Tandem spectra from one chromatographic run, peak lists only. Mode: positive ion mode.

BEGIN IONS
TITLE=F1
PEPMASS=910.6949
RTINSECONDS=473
105.0309 206
111.0815 206
116.1139 250
155.0703 217
169.1644 239
174.1590 315
175.1378 261
177.0936 902
214.1168 250
231.1926 228
292.2172 272
353.1932 228
356.1812 272
361.3213 228
419.3117 217
485.2485 217
527.3262 217
682.4556 228
749.5204 380
821.4034 239
894.7949 250
905.7076 272
906.2886 250
906.7065 999
907.6130 250
907.7030 793
908.6307 326
908.6859 315
END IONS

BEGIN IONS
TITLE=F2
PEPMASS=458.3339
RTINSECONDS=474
112.1212 56
133.0867 75
151.0959 315
155.1793 61
173.1597 47
176.1391 56
191.1773 56
207.1802 58
218.0241 51
231.0597 44
231.1897 51
285.2547 56
285.8090 47
287.2325 51
300.3068 56
361.3321 999
362.3335 350
380.3558 44
381.3162 54
406.8143 44
434.9954 51
439.3509 51
440.3485 54
452.3444 63
455.3547 44
456.2854 56
456.3354 75
456.3814 89
END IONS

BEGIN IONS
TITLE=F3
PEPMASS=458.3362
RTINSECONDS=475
133.0856 41
151.0973 187
152.1006 49
173.1558 55
233.1786 44
361.3315 999
362.3342 310
378.3600 53
455.3398 79
END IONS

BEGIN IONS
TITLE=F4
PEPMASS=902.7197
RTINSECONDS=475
133.0858 703
138.0837 328
173.1526 781
177.0900 625
231.1935 999
232.1973 515
256.1299 359
296.1899 344
337.1559 328
340.2258 328
348.2115 562
361.3326 484
377.2036 500
383.3102 453
405.3088 609
428.3161 375
458.3149 593
463.2696 937
485.2537 656
577.2990 453
578.3157 375
656.6775 375
672.3961 359
774.5135 359
885.6412 578
887.6512 390
890.0818 344
900.6545 515
END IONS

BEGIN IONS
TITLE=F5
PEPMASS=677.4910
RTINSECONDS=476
108.0887 297
119.0826 343
135.0816 297
159.0067 312
175.0773 422
179.1014 343
237.1189 343
250.1388 297
253.1065 312
261.1882 297
262.1852 390
323.1648 328
335.2057 312
337.1003 453
338.3470 343
365.1340 999
366.1369 297
377.1904 297
397.2945 312
415.2382 297
463.2938 312
486.3001 312
490.2672 328
509.2671 297
626.4097 297
659.7736 343
675.2190 390
675.4991 905
END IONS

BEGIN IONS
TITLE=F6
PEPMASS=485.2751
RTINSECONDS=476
97.0662 821
108.0867 714
111.0459 749
142.9431 856
144.9324 785
153.9976 749
195.1158 749
212.9488 749
235.2123 856
309.2474 714
311.2610 856
341.2313 749
385.3193 963
402.2999 714
406.3830 607
407.3917 678
428.3571 749
431.3409 500
451.3383 678
453.3511 678
466.3285 928
482.3810 500
483.2316 999
483.3581 607
END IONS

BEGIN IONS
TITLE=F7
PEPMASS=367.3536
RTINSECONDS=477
105.0693 48
109.0996 106
111.1161 57
117.0703 65
123.1169 100
125.1311 65
131.0796 63
133.0999 141
134.1061 68
135.1170 51
145.1004 355
149.1315 61
151.1497 63
157.1000 61
159.1183 140
161.1327 80
179.1820 52
187.1486 49
189.1642 54
193.1997 86
199.1457 54
213.1623 71
219.2129 52
241.1935 71
247.2421 112
255.2085 111
261.2546 55
365.1360 999
END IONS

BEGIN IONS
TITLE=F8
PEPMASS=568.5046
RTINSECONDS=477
133.0865 245
134.0900 35
147.0559 41
161.1128 35
177.1106 207
178.1183 65
202.1119 42
221.1377 56
222.1398 35
239.1468 117
265.1685 45
269.2859 52
283.1782 57
309.1869 49
311.2906 48
313.3109 203
314.3099 86
327.2005 282
327.2993 38
357.3377 119
358.3333 49
401.3707 35
467.3422 36
551.4515 999
551.5627 39
552.4531 582
553.4561 63
555.5855 35
END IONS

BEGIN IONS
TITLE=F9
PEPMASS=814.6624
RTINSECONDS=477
104.1098 276
105.0337 428
111.0429 228
111.1164 200
115.0750 219
133.0867 561
135.0471 238
170.9611 200
177.0928 362
221.1401 200
269.0609 200
294.1541 200
315.2584 219
360.3129 200
399.7313 200
413.2230 219
451.3763 209
577.2983 590
622.8519 228
708.4598 228
714.3088 219
733.9860 228
797.5948 999
798.6033 362
808.8079 219
811.5500 285
812.4452 228
812.9236 209
END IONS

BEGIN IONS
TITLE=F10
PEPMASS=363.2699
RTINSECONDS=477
105.0349 227
106.0357 371
109.0645 196
119.0869 206
121.0345 237
125.0258 247
149.0229 999
150.0270 216
151.0965 402
153.1648 258
163.0757 587
164.0800 536
233.2345 196
247.1355 206
251.1397 268
265.1393 155
303.0831 206
321.1074 247
322.1190 196
351.6852 258
361.3506 144
END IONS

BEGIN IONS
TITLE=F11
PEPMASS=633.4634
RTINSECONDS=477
111.0752 487
113.1339 564
141.1131 589
210.1208 717
221.1450 820
247.2043 487
267.1598 999
272.2500 512
289.0953 564
298.1606 487
320.1808 487
321.2061 589
322.2117 538
323.1609 461
339.7345 615
388.2087 512
395.3036 538
399.8188 512
403.2669 512
437.3661 487
486.3483 512
525.2462 615
547.4242 512
597.7404 666
631.1134 692
631.3755 768
631.4723 768
END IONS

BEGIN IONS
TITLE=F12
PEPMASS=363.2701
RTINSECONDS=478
98.9814 144
99.1172 151
105.0323 272
107.0865 182
107.9668 166
121.0264 340
127.1467 144
133.0881 144
137.0414 166
137.1345 182
149.0233 999
150.0251 257
151.0950 242
151.1465 144
163.0769 250
164.0792 628
165.0861 166
205.1020 151
243.0953 197
247.1420 159
265.1391 151
285.2545 174
299.2671 174
303.1766 144
361.3514 159
END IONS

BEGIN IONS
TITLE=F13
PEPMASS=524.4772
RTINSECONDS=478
113.1297 53
119.0840 56
125.1281 53
133.0848 100
177.1077 51
199.1678 53
221.1396 65
222.1444 53
225.2594 86
265.1650 84
269.2807 72
283.1730 321
284.1722 100
298.7342 65
312.2961 53
313.3106 98
314.3147 84
357.3385 84
358.3456 53
385.2360 58
421.3823 53
463.4013 65
502.4033 53
507.4254 999
508.4286 237
509.4315 63
521.2128 593
522.2186 518
END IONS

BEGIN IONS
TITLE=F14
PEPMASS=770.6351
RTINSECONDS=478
97.1021 812
111.1213 416
133.0885 458
141.1611 396
151.0976 520
161.0968 479
177.0902 500
241.1587 416
251.0525 729
252.0429 416
291.0932 416
337.1303 396
359.1666 562
365.1373 479
367.2484 396
370.1842 396
385.2412 416
397.2451 416
425.2134 437
425.2725 479
503.3108 437
508.4015 437
655.5112 458
692.5111 416
731.1986 479
740.0258 458
753.5671 999
754.5729 479
END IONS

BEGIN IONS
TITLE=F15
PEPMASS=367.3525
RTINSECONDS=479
91.0559 59
100.9693 62
105.0696 62
117.0735 73
125.1304 59
129.0658 62
132.0877 62
135.1165 62
142.0816 62
145.1009 101
147.1147 84
151.1490 53
159.1163 220
161.1305 110
173.1387 56
179.1797 65
185.1299 56
187.1497 82
199.1551 87
214.1633 65
227.1827 56
248.2370 59
255.2034 70
273.2548 96
285.2766 59
287.2762 70
337.8901 56
365.1344 999
END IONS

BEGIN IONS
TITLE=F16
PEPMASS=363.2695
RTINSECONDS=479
105.0346 149
106.0373 264
121.0285 165
129.0729 182
149.0236 999
150.0259 619
158.9615 182
163.0753 660
164.0785 652
165.0830 173
185.1354 165
243.0985 347
321.1136 272
361.2571 182
END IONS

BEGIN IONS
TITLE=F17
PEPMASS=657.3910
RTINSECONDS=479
111.0836 536
125.0926 536
170.9300 463
177.0879 877
181.0490 463
183.1120 487
187.0257 463
199.0976 512
203.0175 487
217.1955 512
227.1249 658
228.1284 487
234.1768 560
246.1458 487
309.2755 463
355.2587 682
369.1920 999
387.2028 950
415.3193 487
437.3122 536
455.3309 658
465.9809 487
469.3512 853
483.3711 634
485.2485 536
591.4431 512
625.4413 585
639.5005 585
END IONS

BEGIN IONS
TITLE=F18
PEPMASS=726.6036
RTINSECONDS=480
109.1060 147
111.1151 140
133.0866 258
155.1421 147
168.1368 140
175.1378 154
177.1114 147
178.0944 182
193.1049 175
197.1317 140
213.0882 140
221.1351 189
263.2100 182
271.0769 189
333.0869 140
337.0995 531
339.3250 224
359.9508 168
365.1337 796
536.3494 161
604.4624 154
689.4487 182
709.5423 999
710.5461 370
711.5525 349
722.3234 189
723.3232 238
724.3319 251
END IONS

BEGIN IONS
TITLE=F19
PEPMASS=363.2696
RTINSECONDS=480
105.0339 214
106.0378 150
121.0291 104
149.0234 999
150.0218 179
162.9315 110
163.0754 329
164.0769 375
167.0327 115
197.2183 110
243.1000 110
247.1251 121
317.2491 133
341.2350 110
361.3657 110
END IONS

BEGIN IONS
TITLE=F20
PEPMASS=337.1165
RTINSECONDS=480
106.0255 869
165.1724 825
170.1252 999
257.2448 912
260.2477 999
317.2243 955
335.1376 652
335.1822 738
END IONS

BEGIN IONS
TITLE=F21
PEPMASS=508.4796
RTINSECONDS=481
97.0975 72
107.0865 59
115.0728 57
117.0907 49
125.1326 67
133.0832 57
133.1041 59
159.0744 49
169.0946 51
169.1980 67
179.1147 54
201.0393 49
204.0045 49
211.1308 51
239.1453 59
336.1965 62
337.2728 57
421.3742 51
427.3394 999
428.3427 258
429.3590 77
430.3387 51
444.2494 51
463.4000 108
464.4027 54
505.3602 51
506.3565 64
506.4489 57
END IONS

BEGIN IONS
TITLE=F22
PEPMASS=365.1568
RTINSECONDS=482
97.1014 149
121.0291 208
121.1133 149
149.0229 999
150.0249 130
243.1078 136
264.2658 136
265.1521 123
301.9040 130
329.0859 149
362.9519 136
363.2528 188
END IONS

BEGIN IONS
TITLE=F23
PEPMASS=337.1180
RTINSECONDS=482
108.0867 612
140.1167 645
189.0048 645
199.0990 774
243.0984 709
279.2614 580
335.1254 580
335.1836 999
END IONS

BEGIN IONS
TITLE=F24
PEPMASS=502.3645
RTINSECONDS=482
97.0975 32
119.0869 32
141.1107 32
163.0706 30
177.0911 111
178.0915 32
179.0960 40
195.1243 111
218.1121 37
251.1240 30
299.2959 33
404.2636 30
405.3090 53
405.3572 999
406.0885 30
406.3604 254
407.3608 62
422.3830 57
467.3766 45
END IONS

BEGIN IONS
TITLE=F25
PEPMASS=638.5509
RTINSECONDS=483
111.1137 115
112.0896 120
133.0869 224
138.1561 120
141.1122 349
177.1102 115
183.1039 142
201.0675 115
210.1035 126
212.9169 137
244.1628 120
265.1674 186
266.1716 120
309.1775 120
339.3259 175
371.2276 229
383.3485 180
384.3501 126
395.2166 142
408.2348 120
504.7947 131
533.4322 137
559.4149 186
620.2991 120
621.4932 999
622.4990 617
623.4976 202
636.4745 164
END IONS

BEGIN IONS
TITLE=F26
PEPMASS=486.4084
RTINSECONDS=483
107.0844 101
111.0438 88
113.1339 101
117.0907 88
126.9808 92
127.0749 128
129.1068 136
133.0877 101
151.0951 101
175.1273 88
177.0876 97
177.1186 185
179.1067 97
185.1380 106
187.1099 88
195.1214 436
206.1340 185
229.1324 101
245.2264 88
315.2337 106
343.3205 123
354.3336 88
405.3558 999
406.3621 625
407.3675 198
450.7852 88
466.4186 97
484.3597 88
END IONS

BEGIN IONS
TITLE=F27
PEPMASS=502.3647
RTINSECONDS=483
177.0893 54
177.1083 40
195.1213 111
405.3578 999
406.3618 220
407.3647 45
422.3832 121
423.3910 37
END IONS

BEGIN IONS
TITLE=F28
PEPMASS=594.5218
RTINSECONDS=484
95.0824 59
97.1006 57
109.1039 57
111.1171 54
112.0875 59
133.0877 66
177.0891 99
177.1124 147
201.1126 59
221.1396 111
239.1486 73
261.1208 54
265.1667 104
279.8174 62
327.2000 156
328.2018 125
339.3261 118
382.3668 64
383.3469 116
412.3870 57
471.4065 69
515.3956 76
533.4323 64
541.2200 54
577.4660 999
578.4702 644
579.4714 97
592.4788 66
END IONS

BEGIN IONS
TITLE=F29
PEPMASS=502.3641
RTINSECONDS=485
133.0826 34
177.0896 36
177.1103 36
178.0904 33
195.1228 135
196.1225 45
405.3572 999
406.3590 312
407.3737 61
422.3815 59
423.3899 45
459.3227 63
460.3278 40
END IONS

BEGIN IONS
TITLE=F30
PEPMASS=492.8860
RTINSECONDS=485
115.1133 187
117.0907 286
129.0548 125
173.1535 286
174.1586 125
185.1326 255
214.1618 338
215.1537 146
231.1969 291
243.1773 208
264.1753 130
270.7366 125
272.1940 265
290.2451 130
298.7397 135
301.2177 297
330.2446 151
385.8275 141
397.7662 135
405.3179 177
481.8708 999
482.3725 500
482.8704 297
484.3499 765
484.8500 515
485.3498 349
490.3895 276
490.8815 187
END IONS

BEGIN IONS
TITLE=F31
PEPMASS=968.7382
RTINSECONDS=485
115.1134 121
117.0885 153
173.1527 140
174.1578 127
177.1167 121
209.1537 121
213.1462 127
227.2025 153
273.1661 121
329.1914 121
360.9246 146
409.3082 127
517.3525 121
529.2731 382
530.2888 121
560.8890 121
579.8143 165
640.3194 146
647.5692 127
659.4571 146
887.6516 159
921.5851 210
947.7204 140
964.6331 146
964.7374 999
965.1409 229
965.7368 528
966.7464 324
END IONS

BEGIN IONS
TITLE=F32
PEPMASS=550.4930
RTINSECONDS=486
109.1040 56
111.1130 49
112.1170 49
115.0729 51
116.0796 91
133.0872 100
166.8246 49
177.1105 130
191.1401 53
215.1683 53
225.0907 60
283.1745 195
284.1714 79
285.1841 49
339.3313 109
364.8445 49
471.3637 77
475.8305 51
489.4445 51
490.0077 72
527.9927 58
528.9911 63
533.3424 70
533.4410 999
534.4447 193
535.4468 51
536.9870 65
548.4282 67
END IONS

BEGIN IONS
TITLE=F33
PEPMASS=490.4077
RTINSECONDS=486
115.1102 312
117.0917 94
141.1281 98
173.1539 454
193.1416 94
229.2078 94
231.1944 101
234.1790 120
243.1759 222
261.2012 94
270.2114 94
272.1974 169
288.3016 94
298.7395 169
301.2162 94
315.2762 94
347.2798 113
371.2332 146
449.3916 101
480.3925 143
481.8723 999
482.3708 815
482.8775 297
483.3719 192
484.3495 612
484.8481 267
487.3625 113
488.4290 101
END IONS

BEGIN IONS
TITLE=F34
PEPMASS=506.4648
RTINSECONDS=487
89.0606 80
97.1015 80
133.0857 261
148.9789 73
152.1013 84
175.0747 73
175.0984 70
177.1084 90
185.0759 73
195.1187 97
229.2017 101
236.0700 73
239.1497 254
255.2619 101
339.3291 104
341.2497 77
385.2374 73
416.2573 84
427.3397 539
428.3501 136
464.3676 77
467.3638 73
485.8102 97
489.4143 999
489.4783 80
490.4180 529
491.4326 73
503.3267 84
END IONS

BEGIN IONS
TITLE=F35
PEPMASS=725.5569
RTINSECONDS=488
133.0863 151
170.1251 64
177.1114 154
188.1039 54
227.1295 59
263.1422 52
305.2328 54
311.2978 54
337.1056 222
337.1778 52
338.1122 59
355.2474 64
365.1371 215
394.4148 57
441.3780 52
469.3473 57
573.3079 87
582.7670 57
642.5096 69
644.3857 52
676.0406 54
719.4713 57
721.3230 165
722.3214 999
722.5259 80
722.9696 59
723.3259 619
723.4373 76
END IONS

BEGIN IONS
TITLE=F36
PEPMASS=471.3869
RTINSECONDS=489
105.0329 527
107.0865 610
117.0929 555
121.1032 666
149.0202 527
160.1368 555
175.1352 638
177.0929 527
181.0490 555
189.0561 666
233.1756 500
234.1738 638
285.0662 527
289.2780 527
321.1385 555
327.1017 555
344.2495 583
345.1039 999
380.1424 610
411.3460 583
412.3708 527
433.3051 527
437.3611 694
439.3434 666
450.1819 555
453.3524 638
468.3753 943
469.3757 527
END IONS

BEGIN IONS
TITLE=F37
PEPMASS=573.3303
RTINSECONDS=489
95.0863 500
105.0696 474
107.0084 474
115.9618 549
121.0980 524
141.1140 549
142.9370 999
157.1220 649
206.1427 699
227.1941 524
264.1850 500
267.8818 500
277.2195 899
293.2104 649
311.2927 624
322.2368 500
365.1218 574
405.2878 924
405.3238 524
439.2643 500
453.3047 500
469.3600 824
493.3404 524
493.8086 524
494.4315 899
495.4486 674
536.9881 524
570.4454 599
END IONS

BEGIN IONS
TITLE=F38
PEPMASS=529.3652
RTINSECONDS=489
95.0824 59
105.0675 59
107.0865 62
124.9880 56
213.1088 87
227.1305 98
231.1204 87
239.1498 313
255.1603 62
255.2620 78
256.1903 76
287.2156 59
299.1605 56
299.2929 123
313.2802 67
341.3008 137
361.3289 59
410.3788 62
449.3838 999
450.3851 238
451.3909 106
473.1324 59
483.3890 56
497.3821 92
509.3765 90
514.4173 56
518.9003 59
526.4089 70
END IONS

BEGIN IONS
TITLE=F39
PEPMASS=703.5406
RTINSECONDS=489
113.0515 265
125.0970 459
133.0856 999
144.0756 540
155.1000 265
155.1260 255
159.1023 265
177.1128 408
178.0918 408
179.9966 265
199.0962 265
221.1365 693
245.1413 265
248.1994 275
310.2622 255
311.2943 275
312.2995 510
313.2989 479
314.3132 245
338.1018 285
365.1342 999
603.4417 397
694.9921 571
699.4578 275
699.5388 510
700.4907 336
700.5513 581
701.4696 408
END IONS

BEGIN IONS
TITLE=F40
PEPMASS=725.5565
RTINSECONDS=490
100.1141 45
133.0843 76
166.0884 55
177.0909 49
178.0997 64
183.0972 47
202.1205 47
215.1302 45
251.0485 55
251.1290 47
329.9160 55
337.1036 197
338.1055 74
349.9203 68
365.1340 138
366.1367 57
426.2736 47
437.3538 49
453.2496 49
592.3138 49
600.2786 123
673.9695 64
721.3236 278
722.3247 999
722.5334 59
723.3280 325
723.4691 72
723.8349 49
END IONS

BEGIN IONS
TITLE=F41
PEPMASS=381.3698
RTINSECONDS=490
95.0888 378
105.0695 513
107.0948 324
111.1172 324
117.0687 540
123.1158 459
127.0728 324
131.0852 324
133.1026 378
141.1599 945
145.1004 999
145.1240 405
155.1446 311
157.0973 284
159.1179 999
161.1357 432
173.1361 297
187.1449 580
191.1786 311
205.1962 311
213.1492 311
214.1722 311
245.1270 297
255.2082 405
273.2599 297
287.2713 378
363.3042 324
379.3120 554
END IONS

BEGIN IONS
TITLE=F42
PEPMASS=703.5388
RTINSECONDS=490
102.0671 421
133.0858 802
177.1116 315
178.1157 302
184.0741 289
221.1293 276
227.2046 355
257.1173 342
365.1376 999
377.1960 434
385.2180 302
460.2266 302
471.3655 302
487.3559 302
517.3542 328
565.3052 302
603.4435 328
682.4767 289
686.9872 315
688.4210 289
694.9797 289
697.4879 355
699.5875 342
700.4864 434
701.4586 381
701.5118 394
701.7925 276
END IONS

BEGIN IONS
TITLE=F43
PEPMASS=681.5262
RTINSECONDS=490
111.1197 170
124.0851 178
133.0861 557
156.1850 201
177.1104 495
184.1035 186
221.1384 248
227.1207 194
227.1956 178
239.1531 178
282.1338 240
291.0742 209
307.6798 186
337.1078 465
338.1036 194
365.1360 999
366.1373 317
366.1864 178
367.1390 178
399.2667 209
549.3148 178
604.4398 240
613.3270 194
663.4714 217
667.5370 201
672.9795 294
679.1480 178
679.4686 248
END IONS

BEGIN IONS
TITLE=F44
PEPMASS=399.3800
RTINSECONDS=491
91.0594 93
93.0750 93
95.0844 117
105.0720 137
107.0845 97
109.1040 154
124.1205 105
128.0585 97
145.1024 255
147.1149 170
157.1010 101
158.1104 105
161.1375 93
165.1285 101
173.1304 141
177.1253 218
187.1472 158
203.0288 97
213.1714 125
241.1944 146
244.8562 97
269.2535 105
287.1314 97
347.3366 97
381.3507 999
382.3562 477
383.3568 190
397.3451 129
END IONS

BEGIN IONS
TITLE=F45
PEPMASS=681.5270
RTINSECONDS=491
124.0809 138
133.0834 451
144.0720 145
149.0979 223
253.0718 138
292.0473 150
305.1704 138
331.1739 145
337.1031 349
365.1321 999
366.1392 391
367.1609 138
411.2155 169
421.2355 150
485.2924 138
549.3254 235
590.8292 157
603.4424 175
607.4135 150
633.8110 145
639.4645 157
673.0150 138
673.4907 223
677.4767 138
678.4650 157
679.3946 253
679.4391 223
679.5209 175
END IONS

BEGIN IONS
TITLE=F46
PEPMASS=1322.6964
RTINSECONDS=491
137.0926 231
177.0913 915
178.0958 568
184.1115 231
202.1233 231
377.1974 862
378.2005 641
383.2123 263
402.2197 252
487.8667 242
513.2591 263
599.2822 726
600.3011 347
617.3302 347
745.3366 463
746.3538 347
747.3275 294
799.3868 778
800.3766 347
801.3730 305
944.3819 263
945.4427 999
946.4543 568
999.4736 463
1199.5844 536
1317.6678 379
1318.6934 799
1319.6761 810
END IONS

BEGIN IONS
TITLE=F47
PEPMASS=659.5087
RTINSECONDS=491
102.0671 704
111.1151 324
113.1340 338
117.0899 338
124.0784 380
133.0881 577
144.0744 999
155.1000 324
177.0964 549
221.1371 366
243.1498 338
267.1656 338
283.1798 507
295.7214 352
365.1353 394
377.1982 521
467.3731 478
481.3673 324
501.7619 366
646.7803 366
650.9719 647
651.9276 338
651.9733 366
653.7717 338
655.1348 352
656.5090 338
657.3582 732
657.4605 535
END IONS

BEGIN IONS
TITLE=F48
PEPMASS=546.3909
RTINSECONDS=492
123.1147 77
124.9903 85
129.0910 81
133.0865 97
145.1000 77
149.0566 89
177.1141 89
193.0773 105
204.0102 77
228.2095 81
239.1488 125
251.1871 81
264.2691 97
294.2122 85
299.2946 97
309.2895 77
322.8903 77
353.2231 81
449.3846 999
450.3846 201
466.4099 564
467.4203 205
468.4322 125
471.3720 97
543.3154 93
543.3698 77
543.4216 81
544.4081 77
END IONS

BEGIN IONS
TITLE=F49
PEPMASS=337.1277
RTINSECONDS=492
207.9048 999
335.1759 954
END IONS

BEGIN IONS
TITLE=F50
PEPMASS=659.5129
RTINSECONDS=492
124.0762 296
133.0867 912
134.0915 542
135.1141 296
144.0792 321
155.1000 629
157.0860 283
177.0891 370
177.1087 506
183.2116 283
213.1926 333
221.1444 518
293.2002 308
337.1085 321
355.7837 283
370.7544 308
373.2123 296
469.3861 481
580.4512 283
617.4327 296
627.7640 308
640.4502 308
650.9603 999
651.4742 728
656.5166 345
657.3654 678
657.4542 382
657.9291 506
END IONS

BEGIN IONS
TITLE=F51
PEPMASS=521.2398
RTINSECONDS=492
105.0356 624
131.0865 216
136.1027 216
140.9817 261
175.1314 261
177.0968 238
178.0956 431
179.0981 602
181.0116 227
185.1299 216
201.0196 227
209.0186 261
212.8996 227
243.1698 375
259.1500 238
285.2378 216
321.1563 227
322.1792 159
325.1664 238
339.3023 238
349.2102 284
379.2038 159
411.2210 238
441.3607 193
478.3665 261
484.3618 170
518.3931 216
519.3671 999
END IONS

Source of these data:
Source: Homo sapiens
Mass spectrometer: maXis
This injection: material: skin swab
Dataset: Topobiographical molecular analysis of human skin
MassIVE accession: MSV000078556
